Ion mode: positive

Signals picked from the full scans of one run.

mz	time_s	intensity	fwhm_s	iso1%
645.602	1052	4.9e1	11	-
643.599	1052	4.9e1	3	-
534.506	1052	4.8e1	6	-
654.678	1052	4.1e1	3	-
641.587	1052	4.1e1	5	-
571.496	1052	3.2e1	4	-
625.660	1052	3.1e1	4	-
798.742	1052	1.6e1	4	-
748.583	1052	1.3e1	3	-
112.090	1052	1.3e1	5	-
581.590	1053	5.7e1	6	-
545.475	1053	4.2e1	6	-
535.507	1053	3.7e1	4	-
508.483	1053	3.5e1	10	-
521.490	1053	3.2e1	11	-
701.656	1053	2.5e1	4	-
555.577	1053	2.3e1	5	-
505.447	1053	2.3e1	6	-
593.575	1053	5.9e1	4	-
751.534	1053	5.4e1	10	-
553.552	1053	5.0e1	4	-
587.524	1053	4.5e1	5	-
677.662	1053	4.5e1	9	-
525.518	1053	3.1e1	4	-
625.545	1053	3.1e1	3	-
182.194	1054	5.7e1	8	-
629.585	1054	4.6e1	9	-
492.467	1054	2.6e1	5	-
478.442	1054	1.8e1	5	-
327.261	1054	1.7e1	5	-
128.148	1054	5.2e1	5	-
663.467	1054	3.8e1	7	-
657.607	1054	3.6e1	3	-
371.283	1054	2.8e1	13	-
542.581	1054	2.6e1	3	-
102.093	1054	2.5e1	12	-
514.532	1054	2.2e1	6	-
484.410	1054	1.7e1	5	-
690.685	1055	6.1e1	13	-
357.270	1055	4.9e1	8	-
714.665	1055	4.1e1	4	-
557.471	1055	2.8e1	7	-
689.530	1055	1.9e1	5	-
768.754	1055	1.7e1	6	-
623.622	1055	6.1e1	5	-
686.653	1055	5.7e1	3	-
445.322	1055	4.3e1	8	-
694.480	1055	1.6e1	6	-
102.129	1056	5.5e1	4	-
401.291	1056	4.5e1	11	43
614.564	1056	5.2e1	8	-
313.241	1056	3.4e1	11	-
520.482	1056	3.3e1	7	-
401.942	1056	2.3e1	3	-
680.672	1057	6.2e1	6	-
685.448	1057	3.5e1	15	-
547.500	1057	3.3e1	4	-
141.141	1057	3.2e1	4	-
781.210	1057	2.9e1	3	-
413.266	1057	2.8e1	4	-
445.127	1057	4.9e1	4	-
613.536	1057	4.0e1	5	-
406.338	1057	2.3e1	5	-
380.340	1057	1.7e1	3	-
750.533	1058	6.0e1	6	-
600.551	1058	5.4e1	4	-
430.920	1058	4.3e1	8	-
534.500	1058	4.1e1	4	-
129.991	1058	3.6e1	17	-
570.596	1058	2.7e1	5	-
415.305	1058	1.9e1	7	-
197.976	1058	1.4e1	7	-
658.622	1058	6.5e1	11	67
621.621	1058	6.1e1	6	-
750.543	1058	5.8e1	7	-
695.673	1058	4.5e1	6	-
553.560	1058	4.1e1	5	-
362.927	1058	4.1e1	4	-
740.706	1058	3.2e1	5	-
469.928	1058	2.9e1	3	-
489.353	1058	2.3e1	4	-
304.986	1058	2.0e1	6	-
784.736	1058	1.8e1	6	-
702.870	1058	1.4e1	4	-
623.629	1059	6.3e1	10	-
672.642	1059	6.3e1	10	-
649.635	1059	5.3e1	7	-
679.683	1059	4.0e1	3	-
725.671	1059	2.3e1	5	-
281.944	1059	1.7e1	8	-
261.137	1059	1.3e1	5	-
399.305	1059	2.5e1	5	-
569.466	1059	2.0e1	6	-
270.985	1059	1.5e1	4	-
540.554	1060	5.7e1	7	-
589.541	1060	5.3e1	4	-
536.514	1060	4.9e1	5	-
704.694	1060	4.7e1	4	-
569.580	1060	3.4e1	5	-
689.552	1060	2.3e1	6	-
